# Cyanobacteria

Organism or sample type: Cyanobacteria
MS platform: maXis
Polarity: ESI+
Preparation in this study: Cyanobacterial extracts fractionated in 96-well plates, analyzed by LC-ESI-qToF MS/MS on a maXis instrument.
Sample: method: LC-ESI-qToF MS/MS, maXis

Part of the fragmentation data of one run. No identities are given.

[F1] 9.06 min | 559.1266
mz,intensity
223.0626,2
288.9218,2
301.2078,1
329.3427,1
446.8716,1
483.2624,1
506.2686,1
540.2971,1
555.8877,1
556.3758,1
556.4288,1
556.8548,2
557.3970,1
559.1336,100

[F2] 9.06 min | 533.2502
mz,intensity
95.0853,8
279.2297,11
371.0952,9
460.2744,7
471.2532,8
487.2295,8
500.2161,9
505.2623,10
515.2446,60
516.2424,16
516.2841,8
517.2523,11
531.3765,8
533.2551,100

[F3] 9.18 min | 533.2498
mz,intensity
433.2011,2
435.2545,5
447.2176,6
461.2342,3
461.2612,3
474.2444,6
505.2618,5
506.2325,6
507.2731,10
508.2794,5
515.2422,4
517.2579,3
531.3711,3
533.2540,100

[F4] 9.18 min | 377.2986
mz,intensity
145.9465,6
156.1328,9
202.9370,7
295.1869,7
314.8376,6
323.3418,8
340.2639,7
375.2488,11
377.2993,100

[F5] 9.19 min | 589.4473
mz,intensity
131.0911,24
281.1563,25
320.2181,28
336.2654,25
360.2487,53
366.9138,28
394.2323,24
455.3003,24
461.2251,25
533.2536,100
534.2594,29
564.2313,29
565.2720,33
587.4843,24

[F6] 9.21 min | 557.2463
mz,intensity
240.1633,5
251.1184,4
285.0141,4
308.9532,4
421.2523,6
424.8999,4
447.2313,4
463.7010,5
497.2285,5
512.2377,4
537.2433,4
540.2554,6
555.3509,10
557.2509,100

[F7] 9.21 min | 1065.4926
mz,intensity
533.2531,26
534.2567,9
535.2704,100
536.2730,26
537.2747,4

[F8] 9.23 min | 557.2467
mz,intensity
105.0737,5
156.0933,4
163.0853,4
246.2284,4
341.7383,5
359.2461,4
513.2695,4
515.1433,5
535.2662,6
539.2545,11
547.8975,5
555.2377,5
555.3582,4
557.2527,100

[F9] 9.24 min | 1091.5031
mz,intensity
362.9260,12
447.3729,8
478.3140,9
535.2763,20
536.2739,10
546.3007,7
557.2556,100
558.2557,44
559.2625,15
572.3052,9
579.2336,8
624.2319,9
900.1028,8
1026.6058,8

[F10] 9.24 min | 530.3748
mz,intensity
433.2066,27
433.2336,26
435.2538,59
447.2177,75
461.2351,41
463.2882,35
474.2425,21
478.2313,15
505.2680,18
506.2326,26
507.2764,100
517.2625,15
520.2440,15
530.3793,37

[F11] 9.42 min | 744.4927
mz,intensity
193.0577,8
196.1730,9
212.2018,9
226.9561,14
277.0109,9
381.2991,22
382.3041,13
385.2404,10
419.2458,8
470.2740,9
492.3453,10
495.5744,10
742.3414,9
744.5024,100

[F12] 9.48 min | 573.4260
mz,intensity
112.9121,56
221.1333,62
235.1894,64
262.1762,58
334.1910,55
404.2858,56
440.3487,56
444.3008,67
445.3153,100
446.2896,71
498.2573,54
507.2854,55
526.3562,77
571.4951,72

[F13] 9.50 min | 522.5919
mz,intensity
134.0679,6
162.9095,6
252.8732,8
267.1970,6
270.3194,9
338.7051,7
349.2845,7
411.2707,8
449.3062,8
453.0052,6
519.3155,6
519.8190,6
520.3728,6
522.5987,100

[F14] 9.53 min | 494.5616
mz,intensity
142.0483,3
226.9512,7
242.2823,4
288.9173,3
315.8829,3
403.8525,3
455.8087,3
461.2810,2
470.8110,3
477.3068,3
491.3895,12
492.3972,3
492.5506,7
494.5640,100

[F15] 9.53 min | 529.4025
mz,intensity
163.1455,4
238.1596,4
251.0635,6
256.1219,5
257.0369,4
266.2862,4
313.7005,4
451.3367,4
484.7933,4
490.0222,4
495.3279,4
498.4868,4
526.5145,6
529.4062,100

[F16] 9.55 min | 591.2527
mz,intensity
105.0693,9
184.8876,8
252.1980,11
350.3826,8
446.3578,8
458.2335,10
485.2289,13
500.2090,11
503.2482,16
514.2389,8
531.2399,12
532.2488,15
560.2241,14
591.2591,100

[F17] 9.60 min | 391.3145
mz,intensity
121.0390,6
142.1292,6
155.1841,8
176.0727,7
179.1149,5
253.1275,6
295.2002,7
299.1941,6
316.1842,6
381.7224,6
386.3874,6
388.7344,6
389.3452,7
391.3161,100

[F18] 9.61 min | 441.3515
mz,intensity
142.1245,9
187.0427,7
226.9571,10
239.9348,11
263.2748,8
308.8972,7
377.3835,8
407.3445,7
439.3096,6
441.3550,100

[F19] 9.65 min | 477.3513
mz,intensity
179.1075,5
198.1862,3
279.1898,6
295.3037,3
310.2849,3
370.8019,3
402.2880,3
413.2842,3
463.2260,3
474.2823,3
474.8044,3
475.3305,7
475.3778,9
477.3571,100

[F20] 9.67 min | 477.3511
mz,intensity
107.9660,4
111.1177,3
135.0658,4
154.1278,3
253.1666,4
279.1921,6
355.2665,3
379.3906,3
407.1936,3
441.2610,4
458.7567,3
475.3313,12
475.3795,10
477.3549,100

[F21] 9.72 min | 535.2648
mz,intensity
276.1563,5
284.1949,6
435.2552,7
447.2183,10
461.2316,8
506.2553,6
507.2696,12
532.3804,6
532.8555,7
533.2564,20
533.3279,6
533.3662,6
533.4058,8
535.2704,100

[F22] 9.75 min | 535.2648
mz,intensity
378.2049,4
433.2003,8
435.2587,4
447.2370,6
462.2800,5
501.3374,5
507.2774,5
520.2499,4
532.4457,4
533.2618,16
533.3358,5
533.3698,6
533.4141,5
535.2715,100

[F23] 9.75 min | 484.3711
mz,intensity
141.0994,9
226.9548,8
232.9366,8
282.8816,6
371.1662,7
403.7226,7
424.9088,6
450.8361,7
469.6524,7
480.5646,6
481.5544,12
482.4891,8
482.5514,6
484.3782,100

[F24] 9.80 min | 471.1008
mz,intensity
116.0541,3
128.1429,2
172.1162,12
173.1171,2
268.0242,3
286.0364,3
288.0250,2
336.9274,1
396.1603,2
423.8581,2
468.3677,3
468.5379,5
469.3813,2
471.1047,100

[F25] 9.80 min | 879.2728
mz,intensity
172.1156,14
174.1097,3
226.9522,2
266.2447,2
286.0368,2
471.1050,100
471.1869,2
472.1082,15
473.1024,39
473.1846,3
474.1048,14
475.0985,11
522.5958,5
848.5005,2

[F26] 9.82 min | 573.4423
mz,intensity
123.1196,5
142.9374,5
169.2009,5
203.1583,5
226.9466,8
253.2832,6
467.4244,6
511.3218,5
559.4693,5
559.7565,6
566.2689,5
570.4130,6
571.4083,10
573.4479,100

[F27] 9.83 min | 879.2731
mz,intensity
116.0532,20
172.1167,11
226.9534,10
286.9967,7
299.0776,7
471.1052,100
471.1669,6
472.1101,34
473.1027,50
474.1010,18
475.0970,13
522.5935,10
859.5818,6
875.4034,10

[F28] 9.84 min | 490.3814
mz,intensity
112.8466,34
215.1515,30
227.1672,43
288.9208,49
333.9714,30
352.8912,42
398.3174,37
407.9279,33
422.2701,29
439.7937,38
487.3518,24
488.3354,40
490.3837,100

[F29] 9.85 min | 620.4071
mz,intensity
182.0360,4
196.1310,4
199.0658,4
226.9532,5
266.8821,4
282.3126,6
332.2317,5
339.1932,4
599.8156,4
617.4518,8
617.5474,4
617.9319,10
618.4680,10
620.4116,100

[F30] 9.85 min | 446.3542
mz,intensity
234.1803,18
235.1867,6
242.9304,7
243.2890,5
243.9569,6
265.9627,7
297.2701,6
304.7459,7
344.7915,6
416.7590,7
435.7546,6
443.3368,5
444.7918,6
446.3592,100

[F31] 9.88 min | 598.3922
mz,intensity
197.1328,7
204.0359,7
216.9185,7
226.9563,8
262.2462,7
308.1463,7
312.3215,7
342.2571,7
461.2547,9
534.3551,8
587.3968,7
595.9203,8
596.6025,8
598.4004,100

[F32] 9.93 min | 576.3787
mz,intensity
177.1153,4
195.1233,5
226.9505,11
234.1532,5
404.4907,5
423.2897,5
425.3068,5
442.8698,5
444.2633,4
540.3442,8
573.3974,9
573.4460,11
574.2800,5
576.3868,100

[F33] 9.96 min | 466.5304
mz,intensity
142.1273,2
195.2153,2
212.2027,2
242.2866,3
266.0018,2
357.1744,2
375.3382,1
401.2628,2
424.1501,1
451.0219,2
456.8356,1
459.1996,2
462.3483,2
466.5360,100

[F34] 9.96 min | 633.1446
mz,intensity
158.9611,16
159.9677,8
205.1948,8
226.9520,37
229.1098,8
335.3153,8
362.9254,12
417.7105,8
430.9110,11
493.3788,8
579.6470,9
630.4734,10
631.5023,8
633.1517,100

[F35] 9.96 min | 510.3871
mz,intensity
162.1234,4
195.0983,3
195.1317,3
234.1842,19
253.2011,4
300.2839,3
320.8598,3
355.3186,3
422.2216,3
472.1098,4
507.2844,3
508.2910,3
508.5809,19
510.3924,100

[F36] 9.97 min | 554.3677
mz,intensity
142.9376,8
183.1360,8
282.9150,8
309.2691,9
320.8776,9
361.2635,9
386.8308,8
465.4434,7
489.4344,7
518.3417,8
551.4724,8
552.4448,7
552.8144,8
554.3727,100

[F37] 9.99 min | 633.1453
mz,intensity
156.1012,10
158.9639,14
226.9501,16
294.9461,10
341.1090,9
362.9241,19
420.8929,8
430.9092,12
564.4562,8
614.5128,9
629.4197,10
629.5095,10
631.5033,14
633.1516,100

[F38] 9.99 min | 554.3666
mz,intensity
162.9428,6
299.3047,6
352.8986,10
384.1924,6
420.8439,7
421.9061,7
422.3723,7
464.2283,7
480.4138,7
524.7184,8
552.3893,8
552.5245,8
552.8463,9
554.3732,100

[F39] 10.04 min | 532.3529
mz,intensity
133.0860,9
148.1164,9
158.8934,9
226.9579,12
254.1490,9
263.1271,10
270.3105,8
279.2079,8
298.1735,12
329.2782,9
465.2126,12
488.5059,9
530.3826,11
532.3572,100

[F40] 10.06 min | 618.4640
mz,intensity
150.0658,11
151.0724,8
221.1541,10
280.1977,10
294.2439,11
360.2482,47
360.3366,8
361.2580,18
404.3075,8
415.2803,8
450.3228,16
466.5253,8
616.4556,88
618.4699,100

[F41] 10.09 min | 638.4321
mz,intensity
268.9767,9
301.1750,11
338.2664,18
370.9778,10
382.2347,100
383.2363,37
530.5063,9
569.4371,9
595.4722,12
635.4171,11
635.4480,13
636.4755,13
636.5592,13
638.4370,59

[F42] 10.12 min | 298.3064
mz,intensity
163.1513,6
184.8885,4
283.1794,6
296.3374,5
298.3075,100

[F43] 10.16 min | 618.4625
mz,intensity
188.1138,9
212.1978,13
279.1967,9
360.2485,29
361.2581,9
362.2560,10
407.2775,16
450.3340,9
455.3417,9
548.4918,12
615.4590,17
616.4523,87
616.5211,10
618.4681,100

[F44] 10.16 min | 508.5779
mz,intensity
72.9834,10
184.8902,9
199.0987,9
226.9497,12
242.1810,8
256.1603,9
308.8934,9
371.1732,13
402.3103,10
442.8756,10
448.2346,9
465.3383,8
468.1720,9
508.5773,100

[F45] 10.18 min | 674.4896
mz,intensity
152.0318,15
158.9633,10
172.1044,10
252.1124,11
380.2448,16
404.9000,11
490.3586,28
491.3441,12
537.4167,15
591.2610,22
656.5282,10
671.4691,11
672.5826,12
674.4985,100

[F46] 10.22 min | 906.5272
mz,intensity
105.0676,9
158.9736,10
164.1138,8
216.9040,8
226.9496,33
362.9266,10
498.8920,11
535.2704,100
536.2722,24
537.2744,9
634.8715,9
677.3336,29
678.3311,26
849.0532,9

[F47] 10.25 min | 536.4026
mz,intensity
234.1847,6
265.2721,2
270.3336,2
328.9390,2
336.9260,2
434.8291,2
453.7898,2
466.1654,2
489.8187,2
533.3599,2
533.4152,4
533.8394,2
534.3590,9
536.4091,100

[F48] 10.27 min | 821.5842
mz,intensity
145.0609,10
226.9466,14
247.0632,9
275.1126,9
363.2412,9
379.2896,11
379.9566,9
392.4846,10
539.4011,9
552.9505,11
690.3895,10
733.7172,9
817.6633,16
821.5937,100

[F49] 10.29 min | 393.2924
mz,intensity
105.0737,4
113.1323,5
149.0226,100
150.0270,15
158.9736,4
167.0361,11
241.1578,4
257.8812,4
279.1546,5
303.2641,4
326.1506,4
354.2763,4
391.2873,4
393.2972,57

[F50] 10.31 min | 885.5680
mz,intensity
189.0093,3
226.9494,5
362.9239,3
413.2650,27
414.2661,9
415.2715,3
494.5638,25
495.2982,100
495.5680,8
496.3010,32
497.3088,3
609.2657,3
882.5988,3
885.5704,8

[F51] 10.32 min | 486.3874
mz,intensity
125.0905,7
170.0949,7
226.9586,9
234.1861,14
280.1589,7
280.7956,7
305.1308,16
361.1942,6
377.3216,6
413.2674,7
432.9949,9
447.2916,7
456.8341,6
486.3882,100

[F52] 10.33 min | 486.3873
mz,intensity
158.9684,7
173.1013,6
222.1468,6
234.1770,9
242.9412,6
361.1897,5
392.1488,5
395.8426,5
397.0235,6
399.8203,6
420.9174,6
483.7702,6
484.4734,8
486.3897,100

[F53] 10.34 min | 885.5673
mz,intensity
226.9579,17
301.1395,13
410.4684,11
413.2668,37
494.5636,100
495.2953,86
495.5636,69
496.3055,40
497.3042,11
591.2764,12
609.2651,11
696.0897,10
882.5850,10
885.5706,12

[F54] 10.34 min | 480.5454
mz,intensity
199.0516,8
203.1866,7
242.2778,6
247.2380,6
256.2949,12
278.8950,7
375.8199,6
395.2726,7
413.2661,25
414.2653,9
445.2743,6
477.3932,6
478.3422,7
480.5482,100

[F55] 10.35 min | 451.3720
mz,intensity
265.2096,3
282.0018,3
372.2713,2
381.2980,4
383.3157,3
413.2663,22
414.2665,4
417.3741,8
418.3773,3
418.4044,3
433.3774,2
435.3825,3
449.3354,3
451.3780,100

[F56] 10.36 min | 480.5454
mz,intensity
241.2166,6
251.9707,8
310.1693,7
338.1934,7
413.2684,18
414.2600,7
414.2912,7
433.3525,7
443.3283,8
463.4095,7
477.3898,13
478.3913,11
478.5275,11
480.5498,100

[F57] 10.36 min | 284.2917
mz,intensity
123.1175,7
127.1136,6
149.9532,7
184.1745,7
186.9834,7
203.0457,7
221.0538,6
224.2106,7
226.9488,8
242.0675,9
244.0658,9
265.2525,9
282.2775,5
284.2943,100

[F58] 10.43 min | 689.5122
mz,intensity
48.9658,10
154.0632,9
158.9723,9
200.1087,12
235.1253,9
307.8631,9
352.8163,15
410.2142,9
645.3618,9
672.8559,9
685.4268,9
686.4399,11
687.5999,11
689.5151,100

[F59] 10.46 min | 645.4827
mz,intensity
109.1037,5
158.9628,4
226.9491,14
235.1277,4
252.1893,7
279.1600,4
332.7710,4
333.2104,4
430.9080,4
442.8653,10
472.1118,4
643.4370,6
643.4999,6
645.4905,100

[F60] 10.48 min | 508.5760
mz,intensity
142.9439,8
158.1131,7
172.1121,7
212.1946,7
256.2874,8
272.9528,10
301.1830,8
308.8965,7
310.1781,7
381.3327,7
443.3551,7
445.4403,10
506.4366,7
508.5803,100
